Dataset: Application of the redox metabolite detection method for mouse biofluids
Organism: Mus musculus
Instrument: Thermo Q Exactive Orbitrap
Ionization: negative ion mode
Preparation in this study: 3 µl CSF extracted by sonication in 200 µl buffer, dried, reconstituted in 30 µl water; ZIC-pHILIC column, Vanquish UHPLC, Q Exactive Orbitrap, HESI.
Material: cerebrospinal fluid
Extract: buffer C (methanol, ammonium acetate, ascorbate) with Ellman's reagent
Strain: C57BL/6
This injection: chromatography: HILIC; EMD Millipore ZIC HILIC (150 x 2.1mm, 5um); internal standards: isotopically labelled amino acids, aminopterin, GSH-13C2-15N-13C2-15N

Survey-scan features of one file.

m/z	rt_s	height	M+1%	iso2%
278.984	323	7.0e4	-	-
395.941	325	1.5e5	-	-
396.935	325	8.6e4	-	-
306.968	325	8.2e4	-	-
135.972	325	1.0e6	-	-
85.030	325	3.6e5	-	-
814.925	325	2.9e5	-	-
297.154	325	1.6e5	-	-
179.990	325	1.3e5	-	-
196.985	325	1.1e5	-	-
383.968	325	7.2e4	-	-
230.983	326	1.1e6	-	-
245.983	326	1.0e6	-	-
121.000	326	9.5e5	-	-
244.974	326	9.2e5	-	-
215.996	326	8.8e5	-	-
351.981	326	8.3e5	-	-
151.982	326	8.2e5	-	-
216.980	326	8.0e5	-	-
204.980	326	7.7e5	-	-
277.977	326	7.5e5	-	-
394.932	326	7.5e5	-	-
162.003	326	7.0e5	-	-
217.987	326	6.9e5	-	-
427.943	326	6.9e5	-	-
175.011	326	6.6e5	-	-
228.980	326	5.8e5	-	-
201.993	326	5.3e5	-	-
123.999	326	4.2e5	-	-
309.986	326	4.1e5	-	-
177.980	326	4.1e5	-	-
164.990	326	4.1e5	-	-
428.934	326	3.9e5	-	-
111.995	326	3.9e5	-	-
214.988	326	3.8e5	-	-
139.986	326	3.8e5	-	-
225.999	326	3.6e5	-	-
277.996	326	3.4e5	-	-
395.997	326	3.2e5	-	-
301.013	326	3.2e5	-	-
185.970	326	2.7e5	-	-
256.976	326	2.6e5	-	-
166.055	326	2.4e5	-	-
226.009	326	2.4e5	-	-
381.984	326	2.2e5	-	-
292.965	326	2.2e5	-	-
151.994	326	1.7e5	-	-
372.959	326	1.6e5	-	-
259.965	326	1.5e5	-	-
226.019	326	1.3e5	-	-
365.976	326	1.3e5	-	-
379.007	326	1.2e5	-	-
472.944	326	1.2e5	-	-
260.003	326	1.1e5	-	-
129.056	326	1.1e5	-	-
277.944	326	9.5e4	-	-
345.002	326	9.5e4	-	-
399.964	326	8.2e4	-	-
338.960	326	6.3e4	-	-
127.077	326	6.3e4	-	-
98.025	328	6.7e4	-	-
144.031	329	2.0e5	-	-
96.978	329	1.3e5	-	-
394.989	331	9.8e5	11	-
257.994	331	5.7e5	-	-
187.043	331	3.8e5	-	-
99.009	331	2.7e5	-	-
100.986	331	2.2e5	-	-
395.017	331	2.2e5	-	-
217.036	331	1.3e5	-	-
193.073	331	1.2e5	-	-
595.996	331	1.0e5	-	-
186.046	331	8.3e4	-	-
396.935	331	8.2e4	-	-
86.000	331	8.0e4	-	-
163.062	331	6.1e4	-	-
112.986	331	6.0e4	-	-
121.030	332	3.8e5	-	-
259.971	332	1.1e5	-	-
228.952	332	9.7e4	-	-
172.959	332	9.3e4	-	-
235.171	332	8.3e4	-	-
306.968	334	8.8e4	-	-
130.088	334	2.5e5	-	-
293.177	334	1.6e5	-	-
139.023	334	9.4e4	-	-
707.147	334	7.1e4	-	-
239.202	334	5.9e4	-	-
137.105	335	5.3e5	-	-
456.942	335	1.2e5	-	-
288.918	335	1.1e5	-	-
99.009	337	2.6e5	-	-
157.124	338	7.9e5	-	-
257.993	338	6.3e5	-	-
153.994	338	5.1e5	-	-
307.002	338	1.4e5	-	-
242.221	338	7.2e4	-	-
135.946	338	7.0e4	-	-
171.067	338	6.1e4	-	-
212.003	338	5.9e4	-	-
394.931	340	4.6e5	15	-
101.061	340	2.1e5	-	-
257.963	340	1.9e5	-	-
458.904	340	9.9e4	-	-
205.160	340	7.1e4	-	-
227.072	340	5.9e4	-	-
213.982	341	7.7e4	-	-
156.031	343	6.0e4	-	-
99.009	344	3.5e5	-	-
110.025	344	2.0e5	-	-
137.036	344	5.9e4	-	-
135.971	346	9.8e5	-	-
184.961	346	9.6e5	-	-
196.979	346	9.1e5	-	-
276.988	346	7.9e5	-	-
261.981	346	7.6e5	-	-
200.018	346	7.4e5	-	-
227.005	346	6.2e5	-	-
87.885	346	6.0e5	-	-
111.009	346	5.8e5	-	-
232.974	346	5.5e5	-	-
155.993	346	5.5e5	-	-
120.999	346	5.3e5	-	-
242.982	346	5.1e5	-	-
107.991	346	5.1e5	-	-
394.932	346	4.9e5	20	37
213.992	346	4.5e5	-	-
87.884	346	4.5e5	-	-
321.985	346	4.5e5	-	-
170.995	346	4.2e5	-	-
85.030	346	4.0e5	-	-
151.981	346	3.2e5	-	-
261.997	346	2.7e5	-	-
172.023	346	2.5e5	-	-
230.982	346	2.4e5	-	-
204.979	346	2.4e5	-	-
292.965	346	2.3e5	-	-
244.973	346	2.2e5	-	-
277.996	346	2.2e5	-	-
233.982	346	2.1e5	-	-
216.979	346	2.0e5	-	-
365.976	346	2.0e5	-	-
277.976	346	1.9e5	-	-
215.995	346	1.8e5	-	-
301.012	346	1.7e5	-	-
87.997	346	1.6e5	-	-
185.969	346	1.6e5	-	-
410.959	346	1.5e5	-	-
381.983	346	1.5e5	-	-
460.903	346	1.3e5	-	-
338.958	346	1.3e5	-	-
422.997	346	1.2e5	-	-
261.974	346	1.2e5	-	-
168.984	346	1.2e5	-	-
162.002	346	1.2e5	-	-
222.982	346	1.0e5	-	-
277.944	346	1.0e5	-	-
123.986	346	1.0e5	-	-
256.974	346	9.6e4	-	-
226.009	346	9.3e4	-	-
625.953	346	9.3e4	-	-
284.268	346	9.2e4	-	-
164.989	346	9.1e4	-	-
72.993	346	7.7e4	-	-
396.997	346	7.1e4	-	-
91.029	346	7.0e4	-	-
259.963	346	6.9e4	-	-
198.986	346	6.0e4	-	-
721.162	346	6.0e4	-	-
835.909	349	7.2e4	75	-
136.041	349	6.4e4	-	-
236.005	350	1.6e5	-	-
223.029	350	7.2e4	-	-
394.925	351	5.1e5	-	-
365.977	351	1.0e5	-	-
99.009	352	6.5e5	-	-
112.988	352	4.6e5	-	-
142.999	352	3.2e5	-	-
145.015	352	3.1e5	-	-
100.986	352	1.6e5	-	-
662.127	352	6.9e4	-	-
257.993	353	2.4e5	-	-
306.968	353	1.4e5	-	-
593.983	353	1.0e5	-	-
410.961	353	8.9e4	-	-
379.008	353	6.7e4	-	-
395.173	353	6.6e4	-	-
428.934	353	5.1e5	-	-
395.001	353	4.9e5	-	-
398.968	353	3.5e5	-	-
594.980	353	3.4e5	-	-
321.986	353	2.7e5	-	-
277.996	353	1.6e5	-	-
307.004	353	1.3e5	-	-
277.944	353	1.1e5	-	-
372.972	353	1.1e5	-	-
258.000	353	1.1e5	-	-
395.183	353	7.7e4	-	-
301.012	353	7.1e4	-	-
207.051	353	6.6e4	-	-
